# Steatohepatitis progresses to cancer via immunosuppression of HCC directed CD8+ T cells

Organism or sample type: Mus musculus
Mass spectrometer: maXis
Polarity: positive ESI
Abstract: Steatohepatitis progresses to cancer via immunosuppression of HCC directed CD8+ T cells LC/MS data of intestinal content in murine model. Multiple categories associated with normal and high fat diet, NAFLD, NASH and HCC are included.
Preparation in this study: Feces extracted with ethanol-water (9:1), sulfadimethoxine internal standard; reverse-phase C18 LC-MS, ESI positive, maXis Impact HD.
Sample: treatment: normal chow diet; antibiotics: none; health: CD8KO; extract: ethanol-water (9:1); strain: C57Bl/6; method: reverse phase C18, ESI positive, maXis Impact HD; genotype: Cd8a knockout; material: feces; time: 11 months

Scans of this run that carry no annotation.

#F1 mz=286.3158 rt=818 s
strong (>30%): 286.314 216.924
medium (5-30%): 261.866 279.905 134.023 261.998 256.885 267.131 231.880

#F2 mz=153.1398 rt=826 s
strong (>30%): 153.140
medium (5-30%): 110.073

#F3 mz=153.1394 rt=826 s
strong (>30%): 153.139
medium (5-30%): 112.115

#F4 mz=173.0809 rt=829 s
strong (>30%): 173.081
medium (5-30%): 130.060 131.062

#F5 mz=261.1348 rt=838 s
strong (>30%): 261.133
medium (5-30%): 90.975 133.106 162.053 202.994 238.004 135.003 207.126 189.090 218.994

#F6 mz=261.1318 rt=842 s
strong (>30%): 261.133
medium (5-30%): 238.019 90.973 133.079 259.297 123.066 147.088 90.956 220.164 194.015

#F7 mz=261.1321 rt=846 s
strong (>30%): 261.134
medium (5-30%): 90.977 204.141 132.003 199.148 194.010

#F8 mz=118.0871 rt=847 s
strong (>30%): 118.084
medium (5-30%): 117.982 116.972

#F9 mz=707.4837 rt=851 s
strong (>30%): 639.498 184.074 640.495
medium (5-30%): 705.486 641.504 705.560 695.240 398.912 325.739 126.002 693.355
weak (<5%): 237.149 185.076 704.580 293.198 279.177 639.275 661.156 680.812 545.707 577.529 639.394 646.578 639.161 694.974 311.145 632.247 703.566

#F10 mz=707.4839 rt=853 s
strong (>30%): 639.497 184.074 640.503
medium (5-30%): 641.500 704.572 704.523 705.496 185.082
weak (<5%): 354.271 705.807 642.520 666.210 504.398 662.429 669.448 325.209 368.229 474.329 525.853 639.404 639.590 703.576 90.972 329.163 423.448 299.290 382.300 453.171

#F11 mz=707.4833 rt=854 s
strong (>30%): 639.496 640.504
medium (5-30%): 184.075 641.492 704.581 705.579 662.506
weak (<5%): 703.586 704.121 704.459 392.467 336.955 704.799 109.107 415.863 185.077 496.824 705.478 115.077 125.003 704.496 315.936 647.423 409.773 137.134 467.812 640.581 654.039

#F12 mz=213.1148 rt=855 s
strong (>30%): 213.112
medium (5-30%): 130.086 131.087

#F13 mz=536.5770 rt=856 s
strong (>30%): 536.577
weak (<5%): 282.317 284.295 254.287 285.300 255.294 256.264 310.355 522.529 493.548 503.088 533.265 252.729 534.579 284.223 436.488 533.359 282.278 295.312 312.324 396.258 213.247 507.852 281.238 520.503 534.668 226.897 302.300

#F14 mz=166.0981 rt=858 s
strong (>30%): 166.101
medium (5-30%): 137.106 125.067 124.087 148.089 83.059

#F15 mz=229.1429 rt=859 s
strong (>30%): 229.142
medium (5-30%): 131.966 129.974 149.073
weak (<5%): 211.119 133.073 163.956 165.961 167.966 186.145

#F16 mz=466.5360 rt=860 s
strong (>30%): 466.532
medium (5-30%): 80.948 464.481
weak (<5%): 446.343 464.746 313.234 242.290 283.154

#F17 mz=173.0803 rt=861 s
strong (>30%): 173.079
medium (5-30%): 130.058

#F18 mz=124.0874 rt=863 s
strong (>30%): 124.088
medium (5-30%): 123.093 124.040 123.966
weak (<5%): 123.056

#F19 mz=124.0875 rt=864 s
strong (>30%): 124.087
weak (<5%): 83.064

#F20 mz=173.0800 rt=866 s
strong (>30%): 173.080
weak (<5%): 130.060

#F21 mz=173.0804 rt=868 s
strong (>30%): 173.079
medium (5-30%): 172.093 173.107 172.148 172.113

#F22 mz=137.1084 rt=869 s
strong (>30%): 137.108
medium (5-30%): 96.055

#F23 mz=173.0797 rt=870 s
strong (>30%): 173.082
medium (5-30%): 131.036 158.088 127.955

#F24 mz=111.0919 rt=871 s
strong (>30%): 111.090
medium (5-30%): 109.019 106.014

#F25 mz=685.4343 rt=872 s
strong (>30%): 685.434
weak (<5%): 665.949 683.445 247.833 682.235 124.084 149.137 201.163 546.745 584.074 665.430 682.092 163.146 651.696 671.772 672.913 666.968 101.073 246.230 319.315 374.200 496.333 683.648 263.880 438.291 550.960 587.530 618.629

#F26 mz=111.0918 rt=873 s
strong (>30%): 111.092
weak (<5%): 106.016

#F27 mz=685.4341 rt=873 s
strong (>30%): 685.435
weak (<5%): 682.640 683.462 681.454 651.699 449.273 652.222 666.712 682.037 665.458 666.942 674.467 683.608 655.343 409.990 520.256 148.085 262.263 266.147 549.505 665.393 671.542 371.248 387.236 551.329 150.092 621.418 681.712

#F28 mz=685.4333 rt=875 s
strong (>30%): 685.434
weak (<5%): 553.335 263.275 683.521 226.949 306.681 312.988 561.515 108.088 590.789 681.730 144.081 362.309 682.646 220.957 347.253 354.834 496.278 547.121 440.193 639.994 644.075

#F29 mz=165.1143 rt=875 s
strong (>30%): 165.112 148.088 124.087
medium (5-30%): 83.062 149.090 123.044 121.076 125.069 150.091
weak (<5%): 135.092

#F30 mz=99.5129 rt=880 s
strong (>30%): 97.010 88.003
medium (5-30%): 91.008 78.993 98.009
